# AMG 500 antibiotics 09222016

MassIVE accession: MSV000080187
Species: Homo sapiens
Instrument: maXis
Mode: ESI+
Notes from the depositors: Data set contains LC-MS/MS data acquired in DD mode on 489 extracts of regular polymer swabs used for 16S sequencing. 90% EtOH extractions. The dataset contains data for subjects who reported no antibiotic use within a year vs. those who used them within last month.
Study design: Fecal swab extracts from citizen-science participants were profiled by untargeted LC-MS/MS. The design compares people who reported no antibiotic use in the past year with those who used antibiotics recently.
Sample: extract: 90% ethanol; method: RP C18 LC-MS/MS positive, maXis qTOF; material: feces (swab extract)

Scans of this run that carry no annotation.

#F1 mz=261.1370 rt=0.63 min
mz,intensity
84.0436,481
86.0979,999
99.0826,96
130.0493,90
131.9777,143
132.1001,412
140.9660,110
151.0401,100
169.0448,106
179.0005,63
198.1071,136
205.8458,183
215.1005,113
216.0185,186
227.0384,133
231.1102,123
244.1118,96
248.1661,60

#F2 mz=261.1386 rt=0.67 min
mz,intensity
84.0427,159
86.0959,986
104.0421,133
132.1011,999
133.1038,159
142.9994,142
150.0181,159
152.1126,154
158.1219,180
184.0668,142
198.1133,253
199.1674,146
214.0630,137
218.0243,159
218.9353,112
221.1000,150
226.8945,129
226.9566,124
243.1337,112
244.1206,579
245.1212,236
257.0587,103

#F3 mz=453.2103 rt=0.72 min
mz,intensity
80.0543,23
89.0590,93
111.0729,17
112.0837,21
133.0894,31
135.0382,23
175.0925,23
229.1163,32
235.1653,21
262.1989,20
301.1353,23
319.9956,18
341.2487,18
346.8816,19
359.1807,19
393.2106,41
425.2272,27
437.2093,20
450.2362,24
450.7534,56
451.2131,524
453.2095,999

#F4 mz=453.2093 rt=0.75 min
mz,intensity
80.0545,63
89.0568,36
95.0831,35
124.0794,35
133.0664,34
133.0957,40
148.0418,24
161.0172,32
221.1376,30
233.0747,30
236.1245,36
251.0314,27
292.8952,31
393.2072,59
400.2028,26
409.1716,39
411.8111,31
449.8312,30
450.2484,45
451.2152,654
451.2769,48
453.2102,999

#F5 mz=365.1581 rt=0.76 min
mz,intensity
134.0831,31
237.0518,30
305.1538,92
355.2246,33
363.1614,999
365.1566,866

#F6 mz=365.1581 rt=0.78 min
mz,intensity
77.0371,32
305.1548,71
306.1736,30
347.1718,55
363.1605,999
365.1595,576

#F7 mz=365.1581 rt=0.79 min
mz,intensity
305.1601,57
363.1618,999
365.1575,886

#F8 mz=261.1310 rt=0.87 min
mz,intensity
109.0182,105
132.0986,69
140.0677,78
143.0767,81
155.1449,107
171.9194,40
179.0672,83
197.0319,45
230.0610,65
244.0596,74
258.1057,74
261.1284,999

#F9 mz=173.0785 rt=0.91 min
mz,intensity
84.0921,142
86.0943,213
98.0617,98
98.9859,78
102.9696,98
112.9597,108
115.0087,125
126.0946,125
128.1059,115
130.9584,180
144.0844,95
148.9794,156
149.9623,95
170.9626,122
173.0779,999

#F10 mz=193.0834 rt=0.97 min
mz,intensity
89.0591,188
110.0598,248
123.9439,188
125.0459,194
128.0482,176
135.0399,230
136.9538,194
137.0559,170
140.9791,170
147.0622,218
150.0914,424
154.9685,297
168.9780,188
170.0751,327
173.1090,182
179.0446,194
179.9706,170
182.0228,224
193.0830,999

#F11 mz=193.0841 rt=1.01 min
mz,intensity
116.9610,613
122.0625,561
123.9627,561
128.1065,508
134.0606,403
137.1257,368
146.0451,543
146.0646,999
149.0811,701
150.0965,456
161.0713,736
165.0743,526

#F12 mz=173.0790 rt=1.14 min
mz,intensity
84.9605,170
86.0946,60
89.9381,85
96.0914,80
98.0578,53
106.0288,128
115.9976,70
125.0639,68
128.1038,60
130.9677,133
131.9280,70
132.0043,70
138.9932,60
142.9707,60
149.9430,283
150.0148,140
156.1408,78
173.0777,999

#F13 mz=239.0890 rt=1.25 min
mz,intensity
81.0749,80
85.0993,60
141.9838,48
154.9748,77
159.0388,77
168.9214,58
177.1156,80
187.0320,104
203.1449,113
215.0614,106
217.0334,70
221.1308,53
222.0768,58
225.0805,43
232.9330,121
239.0871,999

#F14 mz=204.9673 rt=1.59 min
mz,intensity
126.0495,885
139.0534,999
145.0152,278
161.0634,721
176.9981,341
180.1080,468
181.0362,999
183.0811,468
200.0600,442

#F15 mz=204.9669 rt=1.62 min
mz,intensity
115.9831,326
126.9627,367
131.0014,439
136.9541,224
158.9547,265
161.0661,408
163.0295,326
163.9403,999
167.9149,163
168.0658,326
177.9853,194
181.0349,326
181.9521,643
186.9559,337

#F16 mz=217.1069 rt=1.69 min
mz,intensity
129.0507,61
146.9925,109
147.0639,63
149.0155,58
151.9365,137
157.0927,83
173.0799,263
191.0812,86
212.9487,83
217.1049,999

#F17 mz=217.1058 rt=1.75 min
mz,intensity
98.9874,586
99.0461,655
115.9569,500
140.9900,345
145.0822,689
152.9417,293
153.9331,241
155.0733,999
173.0859,379
173.1010,638
178.9838,896
190.9441,482
193.0318,448
194.1038,259
194.9924,724
198.1881,517
211.0107,655

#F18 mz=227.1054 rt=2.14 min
mz,intensity
74.9515,67
100.9906,149
118.9992,92
136.9446,70
148.0626,95
161.0635,97
163.0289,81
163.1099,97
163.9363,78
181.9516,165
184.9546,89
189.0482,89
199.0876,95
204.9439,97
204.9674,162
207.0541,211
208.0533,113
208.1142,81
211.1705,105
221.0711,67
225.0638,67
227.1055,999

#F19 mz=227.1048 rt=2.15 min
mz,intensity
79.0548,48
88.9495,46
113.1097,85
116.9223,63
118.9382,48
123.9608,51
126.0470,162
131.9744,61
132.0862,49
139.0253,116
169.1212,46
177.0414,75
181.0391,99
181.1261,48
181.9486,73
183.0776,162
186.9667,63
205.0940,141
207.0332,51
207.0605,145
225.0608,72
227.1058,999

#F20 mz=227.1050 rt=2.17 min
mz,intensity
112.9748,57
119.0038,51
119.9776,60
120.0842,44
121.1003,50
124.9691,57
135.0478,114
139.0513,46
145.0043,58
163.0309,207
164.0306,47
181.0363,135
181.0740,68
181.9554,64
186.9588,103
189.0435,86
199.0852,97
204.9641,47
205.0958,50
207.0504,61
209.0757,46
227.1025,999

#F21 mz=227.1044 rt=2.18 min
mz,intensity
95.0829,22
105.9352,22
106.9816,37
118.8899,22
126.0501,30
137.0132,59
161.0654,65
163.0278,29
163.1516,30
165.0227,27
180.1125,30
181.9276,29
181.9496,41
183.0812,46
184.9387,26
186.9563,36
189.0434,76
199.0860,39
205.0919,128
207.0542,124
215.0601,24
227.1046,999

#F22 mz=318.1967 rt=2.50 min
mz,intensity
80.0550,212
87.0431,41
89.0595,999
90.0630,43
102.0682,157
107.0712,48
124.0797,158
133.0855,711
134.0892,54
146.0939,111
155.1007,39
177.1113,168

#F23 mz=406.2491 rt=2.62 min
mz,intensity
80.0546,177
87.0429,168
89.0597,999
90.0628,44
102.0667,274
105.0697,36
107.0721,41
111.0721,46
120.0813,46
124.0811,337
133.0855,821
134.0905,39
142.0913,76
146.0937,108
155.0993,125
169.0797,42
175.0979,36
177.1129,235
178.1164,35
195.1233,34
199.1224,37
283.1800,38

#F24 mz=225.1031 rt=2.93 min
mz,intensity
121.0663,42
121.1041,31
143.0636,38
145.0841,33
162.0753,34
165.1282,40
166.0941,32
167.1085,36
183.0550,33
185.1245,38
187.0071,48
197.0805,58
209.0865,29
210.2104,55
211.0871,622
212.0635,30
212.0914,45
213.0807,81
214.0866,50
225.1011,999

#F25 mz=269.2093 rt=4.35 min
mz,intensity
79.0530,147
81.0699,96
88.0481,102
91.0522,62
95.0836,193
105.0707,96
109.1029,212
133.0881,88
135.1189,121
142.0771,59
149.1320,86
151.1488,131
161.1349,104
170.9938,88
185.0892,54
191.1823,72
192.1852,104
209.1894,80
210.1964,83
213.1283,123
253.2161,102
269.2057,999

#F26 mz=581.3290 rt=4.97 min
mz,intensity
89.0604,58
133.0872,49
227.2006,999
228.2044,117
255.2322,56
401.2661,67
461.2843,36
521.3033,70
579.3484,123
581.3283,603

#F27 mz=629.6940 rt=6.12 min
mz,intensity
89.0982,10
95.1251,18
117.1450,6
133.1433,10
135.1758,5
143.1668,8
144.1684,8
171.2103,10
199.2551,7
221.2267,6
429.4296,10
457.4800,6
609.7265,13
626.7426,15
627.6766,50
629.6937,999

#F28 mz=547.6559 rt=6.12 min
mz,intensity
79.0887,73
81.1044,137
87.0802,127
89.0975,999
90.1019,71
93.1098,147
95.1259,142
102.1127,163
107.1316,78
109.1486,140
121.1521,128
123.1327,77
124.1343,84
133.1426,888
134.1471,89
135.1735,87
144.1398,69
177.1895,219
178.1899,70
283.2959,134
544.6247,450
545.6289,223

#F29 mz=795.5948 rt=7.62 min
mz,intensity
171.1376,36
199.1707,115
227.2005,999
228.2038,133
255.2323,102
283.2634,39

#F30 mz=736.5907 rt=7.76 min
mz,intensity
89.0586,31
117.0912,31
133.0853,45
143.1053,132
171.1377,96
199.1687,60
227.2009,999
228.2033,140
255.2327,87
283.2650,100
311.2948,113
367.3596,328
368.3611,57
414.2997,49
499.4546,36
736.5931,405

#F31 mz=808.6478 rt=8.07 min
mz,intensity
171.1378,504
172.1424,71
199.1694,71
227.2010,672
228.2038,111
255.2319,672
256.2352,123
283.2637,73
284.2686,20
311.2950,575
312.2980,99
808.6514,999

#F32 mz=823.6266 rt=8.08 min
mz,intensity
171.1368,36
199.1694,34
227.2007,975
228.2041,137
255.2320,999
256.2355,170
283.2624,70
311.2942,57

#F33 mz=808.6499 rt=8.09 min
mz,intensity
171.1389,354
172.1431,30
199.1694,62
227.2012,632
228.2048,85
255.2329,628
256.2359,87
283.2625,58
311.2958,289
312.2969,75
808.6523,999

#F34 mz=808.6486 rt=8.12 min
mz,intensity
117.0919,31
171.1368,98
199.1305,36
199.1697,249
200.1731,38
227.2003,931
228.2033,116
255.2319,792
256.2372,114
283.2629,133
309.2774,189
310.2809,30
311.2930,122
806.6396,76
808.6503,999

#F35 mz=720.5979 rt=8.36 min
mz,intensity
81.0718,48
97.1026,43
171.1389,150
199.1330,46
199.1692,145
227.2010,999
228.2022,147
229.2093,40
255.2332,937
256.2339,198
283.2674,100
284.2649,61
309.2756,64
311.2950,129
395.3943,37
720.6012,791

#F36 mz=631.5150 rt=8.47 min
mz,intensity
199.1696,60
227.2010,999
228.2035,121
255.2320,955
256.2361,161
283.2642,74

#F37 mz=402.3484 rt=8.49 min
mz,intensity
81.0728,48
97.0999,29
107.0478,49
108.0549,36
109.0643,107
111.1154,38
116.0593,28
121.0629,57
123.1187,29
136.0537,304
137.0591,552
138.0670,243
149.0608,38
150.0694,52
151.0770,28
163.0759,105
177.0919,366
178.0962,56
191.1088,69
192.1099,31
400.3660,32
402.3491,999

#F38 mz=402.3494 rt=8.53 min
mz,intensity
81.0703,40
110.0782,21
121.0651,35
123.0417,42
124.0504,40
126.0419,20
136.0519,62
137.0366,21
137.0604,533
138.0678,72
149.0602,30
150.0693,108
159.0849,50
163.0766,66
165.0876,24
177.0916,249
178.0944,25
221.1666,21
262.1927,20
337.1035,21
359.3164,21
402.3483,999

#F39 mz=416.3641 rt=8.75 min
mz,intensity
122.0729,24
123.0799,34
135.0805,38
149.0972,21
150.0688,85
151.0757,668
152.0807,70
177.0890,83
191.1077,121
205.1223,77
219.1376,21
414.3779,30
416.3658,999

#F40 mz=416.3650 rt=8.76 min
mz,intensity
122.0735,32
123.0803,38
150.0672,61
151.0757,633
152.0809,74
164.0830,26
177.0933,45
191.1083,129
205.1230,52
414.3798,31
416.3658,999

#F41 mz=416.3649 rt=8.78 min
mz,intensity
95.0860,33
122.0732,39
123.0807,90
150.0679,122
151.0753,999
152.0813,123
177.0907,69
191.1067,180
205.1225,41
416.3649,942

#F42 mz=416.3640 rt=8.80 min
mz,intensity
122.0728,34
123.0805,81
150.0674,147
151.0755,855
152.0796,109
177.0917,96
191.1070,162
205.1234,27
416.3654,999

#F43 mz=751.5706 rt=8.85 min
mz,intensity
89.0577,6
199.1676,9
227.2011,67
228.2036,25
255.2320,18
283.2629,44
284.2659,14
309.2766,7
310.2687,8
311.2964,9
378.4565,5
469.3187,8
551.3950,8
748.6327,86
749.6349,53
751.5688,999

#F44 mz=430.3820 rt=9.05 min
mz,intensity
95.0854,46
98.9847,57
107.0873,40
115.0536,40
121.0646,97
131.0866,39
136.0890,113
137.0975,95
149.1006,70
151.0763,40
163.1131,123
164.0837,112
165.0920,999
166.0959,180
175.0759,42
177.0946,53
191.1082,54
205.1237,159
283.2660,36
369.3494,48
427.3989,37
430.3827,752

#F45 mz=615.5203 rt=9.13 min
mz,intensity
123.1104,33
199.1610,38
227.2027,999
228.2063,129
255.2328,765
256.2381,57
283.2650,864
284.2660,194
311.2975,208
324.2332,35
335.2733,31
613.3464,41

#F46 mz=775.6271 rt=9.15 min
mz,intensity
227.2000,723
228.2036,106
255.2313,999
256.2355,139
283.2625,950
284.2655,157
311.2942,742
312.2973,161

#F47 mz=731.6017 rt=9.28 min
mz,intensity
225.1502,36
227.2013,732
228.2019,128
255.1981,45
255.2316,999
256.2364,98
283.2628,972
284.2680,195
311.2946,997
312.2975,220

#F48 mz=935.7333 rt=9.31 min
mz,intensity
255.2334,118
283.2638,999
284.2676,180
311.2939,90

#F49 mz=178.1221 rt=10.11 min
mz,intensity
119.0552,143
123.0747,123
136.0781,44
152.1077,111
178.1260,999

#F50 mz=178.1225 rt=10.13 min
mz,intensity
91.0517,218
119.0500,315
120.0531,51
178.1254,999

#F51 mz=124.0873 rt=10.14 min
mz,intensity
123.0931,152
123.9638,32
124.0870,999
124.1778,17

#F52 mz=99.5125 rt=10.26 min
mz,intensity
87.1019,114
88.0075,212
88.1230,48
96.0089,312
96.0508,102
97.0109,999
97.0497,97
97.9883,48

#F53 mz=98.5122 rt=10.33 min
mz,intensity
78.0001,94
86.0067,213
87.0051,999
87.0590,176
88.0071,213
88.9517,85
90.9475,211
93.0020,122
93.9109,54
95.0114,105
96.0096,760
97.0095,780

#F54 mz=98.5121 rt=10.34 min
mz,intensity
79.0181,88
80.9924,88
86.0072,94
86.9810,123
87.0039,599
87.9957,106
90.9474,88
95.0107,361
96.0102,999
97.0098,500

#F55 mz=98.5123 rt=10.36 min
mz,intensity
85.0205,42
86.0074,214
87.0037,999
88.0245,122
90.9476,190
93.0058,103
95.0102,85
96.0091,666
97.0080,151

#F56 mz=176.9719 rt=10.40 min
mz,intensity
84.9501,175
99.0780,147
100.9428,120
105.9375,147
107.9551,193
110.9133,143
113.9574,124
114.9692,410
119.0508,170
124.9480,129
128.9495,585
130.9997,203
135.9453,350
141.9544,120
146.9623,493
149.0161,184
153.9547,350
158.9045,129
158.9587,203
167.0311,120
172.9941,161
176.9738,999

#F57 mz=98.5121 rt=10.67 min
mz,intensity
77.9987,113
79.0221,165
86.0050,136
87.0032,999
88.9348,78
90.9478,110
96.0081,495

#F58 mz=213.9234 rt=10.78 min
mz,intensity
84.0813,123
97.9682,61
103.9891,53
128.9883,53
131.9292,80
143.9960,131
154.1249,69
162.0079,104
166.0079,72
166.9529,85
169.9432,72
186.9353,67
190.9684,48
195.9106,206
201.9226,99
202.0461,99
202.9636,88
203.9401,93
204.9498,61
210.9352,123
210.9751,77
213.9240,999

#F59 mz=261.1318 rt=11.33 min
mz,intensity
116.9051,718
168.9253,999
206.9111,812
259.1211,749

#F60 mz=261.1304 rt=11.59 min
mz,intensity
121.0641,105
237.9461,44
259.1147,114
261.1311,999
